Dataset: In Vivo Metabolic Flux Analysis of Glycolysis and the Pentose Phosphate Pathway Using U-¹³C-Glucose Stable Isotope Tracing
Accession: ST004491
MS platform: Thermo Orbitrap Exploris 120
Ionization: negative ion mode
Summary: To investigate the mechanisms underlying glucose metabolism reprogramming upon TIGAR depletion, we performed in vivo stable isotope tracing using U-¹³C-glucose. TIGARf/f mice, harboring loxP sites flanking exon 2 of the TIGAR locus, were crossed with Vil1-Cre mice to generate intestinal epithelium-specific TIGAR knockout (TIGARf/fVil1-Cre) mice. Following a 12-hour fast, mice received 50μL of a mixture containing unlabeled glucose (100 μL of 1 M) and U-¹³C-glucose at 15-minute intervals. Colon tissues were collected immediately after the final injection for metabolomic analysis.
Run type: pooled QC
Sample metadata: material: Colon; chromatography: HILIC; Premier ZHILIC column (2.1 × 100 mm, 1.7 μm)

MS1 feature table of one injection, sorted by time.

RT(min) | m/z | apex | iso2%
4.59 | 116.9725 | 2.3e4 | -
4.60 | 112.9859 | 1.2e5 | -
4.60 | 122.0346 | 3.4e4 | -
4.60 | 103.0175 | 2.1e4 | -
4.61 | 130.0873 | 1.5e5 | -
4.61 | 114.0560 | 8.1e4 | -
4.61 | 132.8678 | 2.3e4 | -
4.62 | 98.0248 | 3.0e4 | -
4.62 | 146.9659 | 2.7e5 | -
4.63 | 117.9287 | 1.9e5 | -
4.63 | 136.8917 | 1.7e5 | -
4.63 | 118.9269 | 5.2e4 | -
4.64 | 114.9341 | 9.4e4 | -
4.64 | 135.8947 | 6.8e4 | -
4.64 | 99.9257 | 5.4e4 | -
4.65 | 104.0128 | 8.9e4 | -
4.65 | 118.0509 | 7.5e4 | -
4.67 | 128.0353 | 1.7e5 | -
4.67 | 84.9907 | 1.2e5 | -
4.68 | 115.0037 | 2.4e5 | -
4.68 | 104.0128 | 9.8e4 | -
4.68 | 118.0510 | 9.4e4 | -
4.68 | 136.0264 | 6.7e4 | -
4.68 | 72.9931 | 6.4e4 | -
4.68 | 99.9258 | 4.9e4 | -
4.68 | 87.0563 | 1.8e4 | -
4.68 | 96.0203 | 1.9e5 | -
4.68 | 124.0074 | 1.9e5 | -
4.68 | 80.0016 | 1.6e5 | -
4.68 | 145.0268 | 1.3e5 | -
4.68 | 109.0156 | 8.5e4 | -
4.68 | 92.0128 | 6.0e4 | -
4.68 | 108.0315 | 5.5e4 | -
4.68 | 103.0175 | 1.9e4 | -
4.69 | 84.9907 | 1.3e5 | -
4.69 | 114.0560 | 7.9e4 | -
4.69 | 78.9189 | 6.4e4 | -
4.69 | 112.9225 | 4.2e4 | -
4.69 | 98.0248 | 2.7e4 | -
4.70 | 131.0825 | 5.9e4 | -
